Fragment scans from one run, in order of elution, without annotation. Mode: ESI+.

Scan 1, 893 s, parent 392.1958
Mass | norm. int.
108.0440 | 100
127.9777 | 34
130.0061 | 26
136.0616 | 94
150.0505 | 35
184.8985 | 50
197.8689 | 25
214.8545 | 35
215.8648 | 24
223.9508 | 46
225.8777 | 76
248.9420 | 75
256.8939 | 31
258.9075 | 55
274.8433 | 48
285.1054 | 27
289.8903 | 45
360.8738 | 44

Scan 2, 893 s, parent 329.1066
Mass | norm. int.
112.9008 | 100
119.0529 | 97
119.0888 | 36
121.0592 | 46
130.8765 | 74
130.9948 | 52
146.9999 | 52
150.9540 | 29
163.0620 | 89
191.0202 | 46
192.9174 | 44
198.8866 | 36
199.0628 | 30
214.8726 | 52
223.0928 | 95
223.8592 | 63
255.8401 | 41
266.8823 | 65

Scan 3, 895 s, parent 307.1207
Mass | norm. int.
103.0566 | 9
118.0425 | 13
133.0647 | 52
133.9967 | 7
144.9316 | 9
146.0383 | 42
157.0305 | 7
161.0633 | 52
162.0619 | 16
174.0322 | 12
189.0505 | 35
190.0586 | 9
201.0567 | 6
202.0246 | 24
202.9089 | 12
203.0291 | 7
217.0500 | 100
218.0564 | 13

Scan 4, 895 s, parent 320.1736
Mass | norm. int.
100.0454 | 100
101.0458 | 16
105.0669 | 15
108.0216 | 37
121.1020 | 37
125.9457 | 23
133.0065 | 25
139.9096 | 18
157.9278 | 16
159.9100 | 22
184.9108 | 15
189.9164 | 23
194.9186 | 21
202.0229 | 22
202.9070 | 37
217.0411 | 13
220.9111 | 18
240.8297 | 32

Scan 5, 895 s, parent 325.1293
Mass | norm. int.
102.9377 | 18
110.9744 | 19
115.9207 | 15
120.9504 | 15
127.8669 | 11
131.9649 | 17
134.9625 | 11
138.9674 | 16
140.9522 | 8
169.8614 | 7
181.9112 | 13
182.9109 | 7
184.8951 | 12
196.9651 | 13
202.9099 | 100
204.8162 | 12
220.9159 | 53
246.8744 | 20

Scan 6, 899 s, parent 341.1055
Mass | norm. int.
137.0119 | 7
138.9071 | 12
138.9642 | 17
141.0610 | 10
146.9182 | 8
150.9118 | 17
157.1595 | 5
158.9560 | 6
159.8957 | 9
178.9515 | 26
184.9064 | 36
194.8808 | 9
202.9087 | 100
204.9154 | 17
220.9139 | 5
237.9967 | 6
264.8239 | 17
310.7966 | 5

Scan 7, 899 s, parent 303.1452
Mass | norm. int.
103.0519 | 15
108.9601 | 31
110.9608 | 12
111.9582 | 12
118.0423 | 8
119.0462 | 20
119.0729 | 8
124.9547 | 7
133.0637 | 31
146.0355 | 53
161.0619 | 36
162.9141 | 14
173.0552 | 7
185.0753 | 9
189.0512 | 31
202.0257 | 48
217.0489 | 100
229.0481 | 19

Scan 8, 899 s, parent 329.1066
Mass | norm. int.
109.9604 | 86
112.9021 | 27
120.0833 | 30
120.9546 | 46
121.1080 | 15
126.9237 | 33
128.8718 | 23
138.9593 | 46
140.9193 | 42
152.9132 | 21
172.8632 | 100
176.0088 | 65
178.8703 | 32
182.9036 | 42
208.8757 | 48
225.1020 | 32
248.8653 | 40
271.2193 | 93

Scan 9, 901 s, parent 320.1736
Mass | norm. int.
100.0484 | 100
111.0028 | 18
121.9594 | 17
132.9530 | 25
137.0580 | 10
149.0614 | 10
154.9561 | 13
168.9032 | 15
176.0598 | 7
182.9026 | 9
183.9162 | 10
194.9572 | 11
198.9369 | 9
202.0628 | 5
202.9160 | 17
232.1232 | 8
233.0483 | 17
282.8301 | 12

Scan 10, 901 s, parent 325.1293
Mass | norm. int.
108.9637 | 35
118.0804 | 68
119.0786 | 25
120.9533 | 56
122.0666 | 21
130.9762 | 33
135.0189 | 44
138.9644 | 34
140.9453 | 26
162.9637 | 47
175.8924 | 30
184.9081 | 29
192.8858 | 41
200.9197 | 42
201.8799 | 32
202.9136 | 100
220.9219 | 70
223.0051 | 66

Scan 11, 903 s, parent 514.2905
Mass | norm. int.
101.0472 | 70
110.0672 | 15
137.0186 | 100
159.1150 | 67
164.9443 | 30
190.8726 | 12
197.0774 | 66
216.9090 | 44
221.1536 | 12
227.8718 | 52
246.8096 | 29
260.8286 | 15
260.9137 | 37
283.1086 | 68
294.8435 | 56
342.8771 | 25
481.1666 | 12
511.3471 | 12

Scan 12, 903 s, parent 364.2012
Mass | norm. int.
100.0437 | 94
136.0648 | 79
156.9546 | 16
161.9307 | 13
168.9083 | 19
182.0191 | 26
194.0951 | 14
203.1921 | 14
204.9047 | 8
232.8675 | 100
244.8782 | 36
261.7940 | 17
262.8985 | 9
276.9044 | 51
289.0594 | 15
292.8799 | 9
341.1131 | 24
344.8286 | 27

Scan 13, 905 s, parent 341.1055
Mass | norm. int.
110.9514 | 24
120.8864 | 49
122.9416 | 23
140.9504 | 44
145.0935 | 38
157.9236 | 21
160.9142 | 25
160.9551 | 87
180.9237 | 25
184.8916 | 37
200.9185 | 39
202.9044 | 100
204.8982 | 27
220.9203 | 29
246.9176 | 19
250.9755 | 28
253.0209 | 27
328.9642 | 24

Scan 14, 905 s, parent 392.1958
Mass | norm. int.
136.0751 | 100
136.9307 | 29
137.0630 | 28
137.9387 | 23
139.0692 | 37
147.1271 | 36
149.0040 | 30
159.0989 | 63
215.8640 | 28
216.1433 | 19
220.9145 | 25
227.8964 | 26
235.9698 | 32
244.8874 | 29
267.1376 | 34
278.8742 | 34
288.3300 | 28
289.9452 | 45

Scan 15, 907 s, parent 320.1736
Mass | norm. int.
121.0658 | 79
125.9688 | 28
135.9436 | 93
142.8866 | 100
142.9503 | 65
146.9738 | 51
150.0645 | 37
150.9642 | 46
156.9560 | 91
177.0576 | 33
182.9046 | 45
184.8933 | 32
200.9187 | 24
202.9088 | 87
220.9227 | 55
240.8520 | 42
244.8738 | 58
247.0654 | 26

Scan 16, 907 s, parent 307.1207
Mass | norm. int.
118.0399 | 73
122.9498 | 13
133.0623 | 59
134.0013 | 56
144.9128 | 14
146.0345 | 39
146.0616 | 17
160.0565 | 21
161.0593 | 56
162.0644 | 26
174.0298 | 42
189.0536 | 51
199.0331 | 14
202.0293 | 67
217.0504 | 100
218.0524 | 30
220.9251 | 14
229.0470 | 31

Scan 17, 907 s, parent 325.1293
Mass | norm. int.
100.9872 | 18
108.9655 | 16
153.9924 | 19
154.8691 | 34
158.9238 | 75
164.9299 | 44
168.9160 | 18
171.8682 | 26
182.9091 | 24
195.1214 | 29
200.9298 | 28
202.9134 | 71
214.8529 | 26
220.9146 | 100
227.0608 | 21
246.8697 | 34
262.8832 | 65
277.1830 | 26

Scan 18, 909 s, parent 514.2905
Mass | norm. int.
100.0492 | 27
101.0484 | 20
126.0121 | 9
133.1122 | 100
136.0571 | 17
187.0721 | 59
205.1261 | 15
236.9295 | 32
238.8085 | 9
261.0785 | 12
304.0847 | 11
308.8700 | 17
325.8613 | 29
356.8787 | 10
373.0632 | 14
375.8907 | 12
438.7751 | 11
441.8111 | 11

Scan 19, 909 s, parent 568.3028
Mass | norm. int.
100.0505 | 100
136.1109 | 21
140.0608 | 39
201.1304 | 21
209.0851 | 17
227.1024 | 46
263.1280 | 45
300.8712 | 42
326.8938 | 25
360.8669 | 16
378.8146 | 27
384.9427 | 41
387.8879 | 99
390.7748 | 36
415.0894 | 32
415.2962 | 34
416.0719 | 55
472.2638 | 24

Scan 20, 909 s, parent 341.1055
Mass | norm. int.
107.8971 | 22
132.9037 | 17
140.8665 | 22
140.9538 | 20
146.9411 | 12
151.0699 | 28
159.0651 | 21
191.9791 | 15
193.9379 | 12
196.9124 | 21
197.9557 | 29
200.9101 | 20
202.9093 | 100
215.7795 | 10
220.9215 | 37
235.0883 | 14
271.0174 | 17
280.8841 | 23

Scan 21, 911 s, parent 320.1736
Mass | norm. int.
100.0524 | 100
101.0623 | 97
103.9397 | 47
111.0075 | 29
122.9521 | 26
125.0606 | 92
135.0849 | 26
140.9171 | 41
140.9509 | 29
168.9338 | 26
175.0414 | 58
176.9020 | 56
184.9079 | 90
186.9086 | 27
200.9249 | 47
202.9176 | 98
224.8632 | 38
224.8922 | 32

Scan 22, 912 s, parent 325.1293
Mass | norm. int.
110.0377 | 28
128.8739 | 16
129.9885 | 10
136.9304 | 8
141.0541 | 18
146.9167 | 19
160.9616 | 8
163.0957 | 10
164.9895 | 10
170.9728 | 23
172.9287 | 40
184.8944 | 18
200.9245 | 10
202.9132 | 100
220.9128 | 83
223.9806 | 18
235.8544 | 48
285.3548 | 6

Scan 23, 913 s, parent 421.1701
Mass | norm. int.
111.0746 | 40
152.0847 | 26
154.0411 | 23
166.0921 | 31
179.0710 | 42
181.0910 | 36
211.0899 | 24
217.0445 | 47
226.0847 | 58
233.0108 | 23
240.1080 | 50
242.8854 | 36
253.0777 | 26
255.1259 | 98
283.1249 | 44
285.1325 | 45
299.1116 | 100
300.1172 | 69

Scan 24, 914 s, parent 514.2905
Mass | norm. int.
100.0495 | 84
121.0812 | 34
125.0706 | 76
136.0707 | 48
136.1197 | 87
177.0525 | 21
192.1001 | 26
195.1165 | 44
221.1029 | 28
261.8455 | 28
286.0394 | 100
315.0025 | 27
341.0674 | 27
347.1222 | 39
357.9753 | 41
365.8192 | 55
372.8123 | 21
387.8231 | 52

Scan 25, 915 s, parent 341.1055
Mass | norm. int.
105.0696 | 35
120.9534 | 74
130.9563 | 13
132.9684 | 62
140.9537 | 31
160.9582 | 66
184.9028 | 31
189.9653 | 31
198.9121 | 47
202.9108 | 100
209.8911 | 33
220.9159 | 49
222.9170 | 29
248.9873 | 24
251.9729 | 20
253.1509 | 24
260.8871 | 43
278.8923 | 14

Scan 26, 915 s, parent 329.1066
Mass | norm. int.
109.0629 | 27
114.8754 | 13
120.9556 | 38
121.0990 | 50
122.9343 | 37
124.8738 | 22
138.9634 | 72
140.9109 | 57
148.9185 | 55
156.8683 | 42
160.9343 | 19
177.0661 | 100
190.0102 | 19
195.9148 | 27
214.8642 | 22
225.9644 | 14
226.8954 | 42
242.8969 | 34

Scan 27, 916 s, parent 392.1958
Mass | norm. int.
128.0834 | 31
135.0835 | 48
137.0292 | 35
140.9163 | 43
154.0660 | 45
158.9876 | 46
159.8659 | 55
159.8988 | 33
162.9066 | 43
200.0225 | 56
203.8909 | 44
230.8779 | 57
260.9012 | 34
262.8871 | 35
271.9082 | 34
274.8428 | 31
292.8496 | 100
342.8586 | 32

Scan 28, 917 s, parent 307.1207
Mass | norm. int.
101.0417 | 9
105.0710 | 19
115.0586 | 10
118.0415 | 33
133.0664 | 41
133.9995 | 27
145.0629 | 10
146.0379 | 44
161.0612 | 86
162.0599 | 18
173.0604 | 12
174.0347 | 20
189.0563 | 35
202.0302 | 65
202.9075 | 10
217.0516 | 100
218.0572 | 13
229.0498 | 16

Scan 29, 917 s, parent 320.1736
Mass | norm. int.
100.0483 | 100
114.8418 | 10
118.0435 | 14
121.9541 | 17
124.9381 | 23
128.9429 | 25
144.9342 | 17
145.0063 | 32
176.9122 | 10
177.0461 | 16
187.8991 | 10
198.9225 | 16
200.9251 | 28
202.0240 | 15
202.9174 | 61
204.8125 | 15
220.9151 | 17
270.8185 | 11

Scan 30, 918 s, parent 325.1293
Mass | norm. int.
115.0398 | 11
118.8913 | 12
118.9223 | 19
124.0387 | 15
134.9793 | 37
135.0752 | 16
139.9793 | 10
140.9163 | 19
144.9557 | 26
156.8595 | 23
168.9012 | 23
180.9766 | 17
192.8831 | 13
200.9245 | 33
202.9088 | 100
207.8590 | 49
220.9269 | 23
238.8732 | 17

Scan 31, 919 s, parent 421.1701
Mass | norm. int.
127.9699 | 13
136.0550 | 20
137.0638 | 27
147.0513 | 13
166.0977 | 21
172.0463 | 18
197.0728 | 22
216.9034 | 15
254.0853 | 32
255.1278 | 55
256.1347 | 16
264.9483 | 12
267.9058 | 11
283.1157 | 24
284.1263 | 38
299.1170 | 100
302.8567 | 11
344.1411 | 18

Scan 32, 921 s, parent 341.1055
Mass | norm. int.
121.0423 | 12
124.9315 | 6
133.0996 | 45
144.0974 | 9
159.0115 | 30
162.7994 | 6
170.9476 | 5
172.8592 | 9
185.8762 | 47
191.9833 | 17
196.9684 | 11
202.9089 | 62
207.0927 | 5
220.9195 | 83
222.8040 | 6
242.8753 | 26
288.0205 | 100
288.2309 | 10

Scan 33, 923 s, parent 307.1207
Mass | norm. int.
103.0576 | 20
105.0708 | 15
115.0526 | 12
118.0432 | 28
133.0668 | 51
134.0000 | 11
134.0707 | 7
146.0366 | 58
147.0429 | 14
161.0605 | 45
162.0657 | 9
174.0324 | 19
189.0531 | 48
202.0246 | 22
202.9113 | 12
217.0484 | 100
218.0506 | 16
229.0469 | 12

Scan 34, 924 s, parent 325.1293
Mass | norm. int.
122.9386 | 35
125.8731 | 22
129.0307 | 29
130.9850 | 32
133.9009 | 17
136.8816 | 28
140.9156 | 11
163.0922 | 16
172.8615 | 16
184.8901 | 29
200.9628 | 16
202.9096 | 100
210.8820 | 33
220.9149 | 66
221.1174 | 28
244.8748 | 49
246.9644 | 15
260.8936 | 11

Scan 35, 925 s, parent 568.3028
Mass | norm. int.
100.0484 | 69
119.0884 | 70
136.0588 | 62
172.0562 | 23
220.9157 | 100
230.9763 | 27
235.1051 | 34
246.1189 | 53
260.9888 | 25
291.8542 | 27
345.7876 | 58
371.7628 | 25
388.1752 | 35
400.9160 | 47
414.8062 | 30
418.7534 | 39
428.9910 | 78
492.7855 | 26

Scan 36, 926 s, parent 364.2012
Mass | norm. int.
100.9715 | 23
127.0750 | 72
128.9650 | 22
136.0563 | 100
152.9458 | 22
174.0424 | 61
176.8934 | 24
178.9448 | 30
183.9237 | 16
190.0210 | 30
200.9101 | 33
204.9027 | 15
220.9232 | 90
232.8729 | 44
258.8555 | 29
270.8925 | 23
280.9076 | 30
324.7567 | 20

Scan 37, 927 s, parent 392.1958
Mass | norm. int.
108.0470 | 68
116.0486 | 61
122.1012 | 74
123.0382 | 32
128.8978 | 23
136.0596 | 100
139.9819 | 64
156.8689 | 71
177.0049 | 29
185.0615 | 48
194.9708 | 31
202.9087 | 37
231.0879 | 28
235.0925 | 36
244.9283 | 59
292.8640 | 28
335.9250 | 38
344.8472 | 36

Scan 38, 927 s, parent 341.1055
Mass | norm. int.
107.0457 | 9
136.0605 | 18
136.8773 | 18
140.9494 | 12
149.8381 | 3
164.9419 | 23
167.8596 | 5
178.9417 | 8
184.8938 | 17
188.9325 | 18
197.1885 | 3
202.9067 | 63
204.9105 | 4
217.1518 | 3
218.9731 | 16
220.9190 | 100
221.0063 | 4
270.1173 | 4

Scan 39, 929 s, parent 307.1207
Mass | norm. int.
118.0382 | 12
119.0453 | 11
130.9581 | 7
131.0514 | 13
133.0660 | 21
133.9974 | 8
135.0478 | 16
146.0354 | 44
147.0409 | 7
161.0594 | 56
162.0621 | 19
171.0451 | 8
173.0539 | 10
174.0334 | 25
189.0561 | 36
202.0246 | 83
217.0497 | 100
218.0536 | 15

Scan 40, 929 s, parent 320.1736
Mass | norm. int.
100.0469 | 69
101.0520 | 32
106.0226 | 28
111.9748 | 39
120.9550 | 24
123.0540 | 36
128.9402 | 77
136.0772 | 21
149.0660 | 45
160.9252 | 23
173.9895 | 34
180.9634 | 24
184.8969 | 35
193.9035 | 22
202.9108 | 100
205.0498 | 30
224.8677 | 25
242.8852 | 57

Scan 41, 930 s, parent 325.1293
Mass | norm. int.
109.9060 | 16
132.9577 | 28
139.0728 | 12
144.0015 | 11
147.0069 | 21
148.9625 | 35
160.8647 | 27
177.9084 | 17
180.9266 | 32
184.8977 | 56
190.9392 | 41
200.8643 | 13
200.9148 | 16
202.9183 | 100
204.8868 | 15
210.8764 | 14
220.9198 | 26
237.1269 | 11

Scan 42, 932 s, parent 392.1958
Mass | norm. int.
104.0471 | 24
123.0854 | 59
136.0660 | 44
140.9483 | 58
148.0807 | 22
152.9004 | 20
176.8962 | 38
198.9268 | 19
201.9154 | 100
202.9020 | 48
216.8896 | 36
217.0408 | 70
218.8376 | 31
220.9298 | 24
225.0529 | 22
234.1409 | 21
271.8805 | 36
277.1149 | 43

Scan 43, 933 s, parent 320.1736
Mass | norm. int.
100.0454 | 40
101.0324 | 12
102.9650 | 13
107.0487 | 58
125.0527 | 12
130.0649 | 38
136.9261 | 29
140.9634 | 53
145.0619 | 70
149.0196 | 20
150.8999 | 14
157.9231 | 28
183.9093 | 38
184.8988 | 41
195.0171 | 27
202.9059 | 100
210.9821 | 14
242.8927 | 35

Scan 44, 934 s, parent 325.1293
Mass | norm. int.
108.9969 | 18
114.9891 | 10
126.8806 | 19
127.0262 | 14
127.8740 | 14
128.8712 | 18
137.0962 | 11
139.9236 | 8
149.0609 | 12
163.9276 | 11
164.9512 | 15
172.9490 | 15
196.9665 | 13
202.9102 | 100
204.9015 | 10
220.9198 | 40
221.2440 | 10
320.1529 | 19

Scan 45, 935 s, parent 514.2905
Mass | norm. int.
158.9175 | 8
249.1177 | 13
259.8516 | 39
283.8285 | 22
302.8973 | 16
306.8210 | 10
311.1503 | 12
313.1723 | 14
320.9471 | 13
338.8261 | 38
342.8722 | 6
348.8900 | 22
373.7799 | 11
398.2149 | 7
406.4790 | 8
429.1113 | 6
436.6826 | 100
487.6870 | 7

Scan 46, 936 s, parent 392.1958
Mass | norm. int.
100.0480 | 53
128.9434 | 59
135.0895 | 43
136.0642 | 85
144.0578 | 81
151.0978 | 86
152.9090 | 83
160.9946 | 100
184.1107 | 45
195.0921 | 38
196.8532 | 56
200.9193 | 54
203.8759 | 32
214.9447 | 41
250.1040 | 41
258.8698 | 54
269.1093 | 52
286.9159 | 60

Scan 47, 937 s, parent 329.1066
Mass | norm. int.
108.9588 | 71
120.9474 | 67
128.8743 | 100
132.8720 | 60
137.0248 | 18
150.0501 | 26
170.9644 | 17
172.8684 | 28
178.8688 | 28
188.9055 | 57
200.9107 | 36
208.9204 | 80
210.9251 | 31
213.8147 | 18
214.8609 | 79
224.8626 | 39
225.1147 | 51
242.8887 | 39

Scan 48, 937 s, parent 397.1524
Mass | norm. int.
100.9746 | 52
101.0607 | 48
105.9519 | 42
119.8891 | 24
125.8687 | 33
127.0735 | 40
131.0891 | 100
140.9558 | 23
155.0920 | 63
176.9164 | 20
180.9466 | 11
197.0616 | 28
205.0946 | 42
207.9405 | 54
210.9932 | 15
235.0368 | 35
244.8855 | 15
266.0077 | 14

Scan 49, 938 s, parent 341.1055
Mass | norm. int.
109.0618 | 11
111.0807 | 23
138.9368 | 28
152.9459 | 13
154.9581 | 9
156.9591 | 12
168.9250 | 31
184.8923 | 29
193.8990 | 36
194.9169 | 19
196.9887 | 12
202.9088 | 100
203.8065 | 13
220.9180 | 28
228.9295 | 16
244.8864 | 15
250.8651 | 12
262.8977 | 27

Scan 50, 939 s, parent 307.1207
Mass | norm. int.
103.0532 | 9
105.0717 | 8
118.0412 | 10
119.0139 | 6
133.0648 | 21
133.9992 | 14
146.0372 | 21
161.0598 | 74
162.0618 | 9
174.0337 | 14
175.0307 | 6
189.0546 | 30
190.0602 | 15
202.0256 | 37
203.0232 | 11
217.0495 | 100
218.0575 | 17
244.8764 | 8

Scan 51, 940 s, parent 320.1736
Mass | norm. int.
100.0519 | 100
132.9684 | 28
144.0805 | 24
144.9051 | 14
148.9618 | 53
149.0590 | 38
157.9624 | 36
158.9215 | 12
159.9146 | 29
161.9666 | 26
175.0699 | 37
181.9385 | 18
188.9238 | 23
194.9211 | 27
199.9473 | 27
202.9091 | 39
202.9356 | 17
206.1047 | 19

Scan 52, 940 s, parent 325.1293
Mass | norm. int.
100.9705 | 26
110.9973 | 9
111.0390 | 22
125.0163 | 12
134.9178 | 34
139.0355 | 33
144.9301 | 37
146.0718 | 10
152.8962 | 26
152.9828 | 23
168.9707 | 13
170.9564 | 17
184.9026 | 33
188.9395 | 13
202.9121 | 100
220.9186 | 96
228.8873 | 10
244.8671 | 10

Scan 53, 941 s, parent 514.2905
Mass | norm. int.
102.0507 | 9
110.0669 | 42
113.0621 | 32
136.0645 | 100
136.0995 | 18
165.0078 | 39
181.0811 | 42
193.0863 | 30
214.0741 | 29
254.8839 | 70
269.1312 | 43
284.9770 | 19
289.3233 | 11
301.0734 | 20
332.0202 | 9
339.7780 | 51
342.8537 | 28
369.1855 | 16

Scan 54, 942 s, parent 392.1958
Mass | norm. int.
101.0596 | 68
108.9625 | 75
128.9483 | 65
136.0638 | 100
146.1078 | 26
150.0912 | 41
180.9136 | 22
188.8366 | 43
196.9122 | 22
214.8724 | 21
220.9205 | 44
224.8901 | 33
232.8652 | 23
244.8564 | 44
270.8222 | 30
292.8150 | 34
312.0432 | 29
340.8557 | 25

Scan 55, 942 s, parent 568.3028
Mass | norm. int.
101.0443 | 71
108.0472 | 12
124.0627 | 49
125.0596 | 42
167.0776 | 75
302.8905 | 29
352.0212 | 13
357.8455 | 17
358.9502 | 15
365.1931 | 12
388.8987 | 11
391.4425 | 11
406.7583 | 100
441.2362 | 43
451.2774 | 34
468.2135 | 11
506.1711 | 15
546.5055 | 13

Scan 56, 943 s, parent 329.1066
Mass | norm. int.
105.0680 | 58
111.0279 | 43
116.9729 | 26
120.8602 | 39
122.9442 | 41
135.9010 | 80
136.9619 | 69
137.0608 | 40
141.9233 | 31
154.9838 | 30
158.8876 | 65
164.9230 | 55
165.0367 | 44
214.8631 | 54
220.1189 | 93
224.9362 | 47
242.8800 | 50
247.0122 | 100

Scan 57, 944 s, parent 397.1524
Mass | norm. int.
101.0620 | 100
113.9694 | 48
115.0727 | 85
121.9740 | 23
140.9713 | 78
164.0773 | 25
181.0095 | 28
206.9216 | 33
209.0828 | 71
221.9238 | 49
232.9006 | 32
234.9187 | 29
243.0198 | 22
249.8643 | 37
262.8201 | 33
264.8862 | 32
283.0275 | 31
325.1432 | 38

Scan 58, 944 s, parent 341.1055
Mass | norm. int.
113.9799 | 27
117.0056 | 40
122.9381 | 28
138.9703 | 35
154.9642 | 53
156.8883 | 39
170.9973 | 33
182.9023 | 100
184.8966 | 65
196.9339 | 63
196.9710 | 71
202.9058 | 36
209.8749 | 29
213.0365 | 26
220.9182 | 79
238.9744 | 41
264.8863 | 62
318.8160 | 27

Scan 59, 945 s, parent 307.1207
Mass | norm. int.
103.0530 | 10
115.0534 | 15
118.0420 | 30
133.0654 | 28
133.9949 | 8
146.0343 | 19
160.0519 | 9
161.0616 | 53
162.0615 | 8
174.0342 | 10
189.0547 | 21
199.0358 | 8
202.0255 | 39
202.9202 | 9
203.0314 | 11
217.0505 | 100
218.0511 | 9
229.0540 | 12

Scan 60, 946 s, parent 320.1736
Mass | norm. int.
100.0478 | 30
114.0654 | 14
119.0619 | 28
121.0601 | 22
125.0574 | 16
140.9506 | 26
141.8833 | 26
145.0968 | 24
148.9383 | 50
156.9522 | 33
169.0891 | 23
182.9079 | 16
186.9131 | 29
190.8497 | 23
198.9237 | 27
200.9301 | 24
202.9081 | 100
258.0144 | 14

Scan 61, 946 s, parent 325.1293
Mass | norm. int.
116.9724 | 33
120.9516 | 26
134.9596 | 15
142.0095 | 53
150.9814 | 16
152.9034 | 17
154.9584 | 20
171.8662 | 24
174.8677 | 60
178.9099 | 40
188.9156 | 12
196.9556 | 26
202.9084 | 100
203.0720 | 11
204.0814 | 34
214.8668 | 19
220.9130 | 26
265.8624 | 26

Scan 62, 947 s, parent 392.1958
Mass | norm. int.
131.0869 | 13
136.0649 | 100
150.0557 | 32
157.9046 | 26
166.0908 | 24
174.9696 | 17
205.1005 | 17
211.8713 | 16
212.8423 | 14
220.9243 | 44
239.9685 | 10
244.8775 | 17
256.9094 | 13
270.8904 | 15
274.8305 | 16
275.1711 | 16
276.9092 | 11
294.9454 | 18

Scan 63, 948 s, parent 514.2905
Mass | norm. int.
100.0435 | 100
117.0505 | 14
136.0598 | 34
149.0626 | 10
163.0711 | 43
200.8836 | 14
219.0684 | 14
225.8885 | 11
235.0091 | 21
276.7904 | 29
290.8185 | 22
300.8816 | 10
312.8441 | 12
317.0405 | 20
379.8344 | 22
422.8329 | 13
430.1965 | 11
436.8495 | 12

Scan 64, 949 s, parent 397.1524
Mass | norm. int.
107.0906 | 29
108.9597 | 57
129.0285 | 82
141.0986 | 71
153.0080 | 65
191.8478 | 38
200.9575 | 81
202.9039 | 50
209.9138 | 46
238.8711 | 36
242.9681 | 53
259.1811 | 29
280.8760 | 40
291.0336 | 30
299.8640 | 61
322.1182 | 58
330.8053 | 27
373.8102 | 100

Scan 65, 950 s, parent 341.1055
Mass | norm. int.
118.9160 | 53
120.9243 | 32
122.9435 | 24
122.9933 | 34
138.8722 | 43
139.9228 | 31
144.9328 | 29
164.8730 | 51
166.0406 | 34
175.0042 | 34
179.9524 | 24
184.8967 | 24
202.9140 | 73
208.9227 | 32
214.1435 | 48
220.9211 | 100
228.8895 | 39
264.8298 | 69

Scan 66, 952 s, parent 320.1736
Mass | norm. int.
100.0474 | 100
105.0679 | 16
118.9474 | 20
124.9565 | 19
126.9488 | 13
138.9559 | 31
142.9469 | 13
146.0332 | 21
153.0436 | 14
158.9064 | 13
162.9603 | 17
165.0647 | 19
168.0424 | 13
182.9089 | 14
186.9176 | 11
202.9106 | 34
216.9398 | 12
244.8841 | 25

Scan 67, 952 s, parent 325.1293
Mass | norm. int.
108.0374 | 7
108.9610 | 12
116.9701 | 14
132.9592 | 36
146.0749 | 9
146.9250 | 13
150.8935 | 7
161.0207 | 8
162.9652 | 8
182.0929 | 10
196.9590 | 14
202.9096 | 100
213.1022 | 10
220.9138 | 53
223.0936 | 15
223.9562 | 17
262.8813 | 10
312.9934 | 7

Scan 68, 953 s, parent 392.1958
Mass | norm. int.
100.0446 | 15
108.0415 | 18
123.0452 | 31
140.0676 | 12
176.8823 | 21
212.9113 | 22
218.0867 | 87
220.9155 | 73
224.9053 | 28
227.8997 | 81
230.9020 | 100
240.0886 | 14
242.8881 | 44
244.1043 | 38
244.8743 | 27
260.9427 | 46
261.9000 | 16
320.0586 | 18

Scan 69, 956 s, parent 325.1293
Mass | norm. int.
117.0587 | 12
123.9889 | 16
125.0610 | 15
128.9626 | 32
138.9817 | 7
143.0787 | 17
148.9445 | 18
160.9606 | 13
162.9317 | 23
172.8687 | 14
178.8792 | 26
191.8883 | 24
202.9113 | 100
214.8250 | 23
220.9229 | 66
244.8748 | 21
248.8636 | 10
262.8846 | 11

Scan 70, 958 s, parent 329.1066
Mass | norm. int.
103.9706 | 74
105.0721 | 25
107.0335 | 100
108.9597 | 39
125.0414 | 29
136.0638 | 39
136.9111 | 57
138.9643 | 72
144.9121 | 25
164.9104 | 59
174.8613 | 31
176.8904 | 34
182.9389 | 26
198.9223 | 32
200.9179 | 87
224.8705 | 33
228.9033 | 61
242.8831 | 47

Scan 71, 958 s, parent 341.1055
Mass | norm. int.
117.0518 | 21
130.9767 | 7
135.0410 | 30
138.9571 | 8
143.0340 | 17
146.9346 | 8
169.0454 | 8
178.9144 | 7
183.9009 | 20
184.9033 | 38
202.0318 | 7
202.9103 | 100
220.9301 | 18
228.9213 | 11
230.9046 | 8
237.1149 | 12
246.8764 | 19
250.9955 | 8

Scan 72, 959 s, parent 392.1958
Mass | norm. int.
100.0468 | 100
101.0489 | 22
108.0427 | 72
136.0648 | 55
140.9196 | 28
144.9944 | 43
152.9055 | 32
152.9455 | 26
171.8595 | 20
184.9125 | 19
200.9415 | 27
219.9570 | 40
233.0316 | 21
233.8740 | 22
240.8723 | 38
280.8928 | 33
296.9070 | 25
340.8654 | 34

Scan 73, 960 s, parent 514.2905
Mass | norm. int.
103.0377 | 27
109.1052 | 30
115.0414 | 80
117.0597 | 18
131.0866 | 35
137.0635 | 16
189.1290 | 77
213.1617 | 42
253.1928 | 100
288.8670 | 15
301.0630 | 28
301.1022 | 18
301.8661 | 14
321.0323 | 22
359.8490 | 15
362.8522 | 32
366.8134 | 26
408.8296 | 25

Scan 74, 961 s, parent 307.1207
Mass | norm. int.
103.0531 | 8
105.0713 | 11
118.0421 | 15
133.0667 | 32
134.0020 | 15
146.0360 | 28
147.0405 | 7
161.0593 | 91
174.0300 | 10
185.0658 | 8
189.0536 | 49
190.0546 | 16
202.0275 | 73
202.9103 | 10
203.0283 | 9
217.0511 | 100
218.0540 | 21
229.0504 | 11

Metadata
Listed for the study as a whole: Human, Rat, Mouse, Monkey
MS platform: 6530 QTOF/MS
Run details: time: 4 h; material: liver microsomes
Data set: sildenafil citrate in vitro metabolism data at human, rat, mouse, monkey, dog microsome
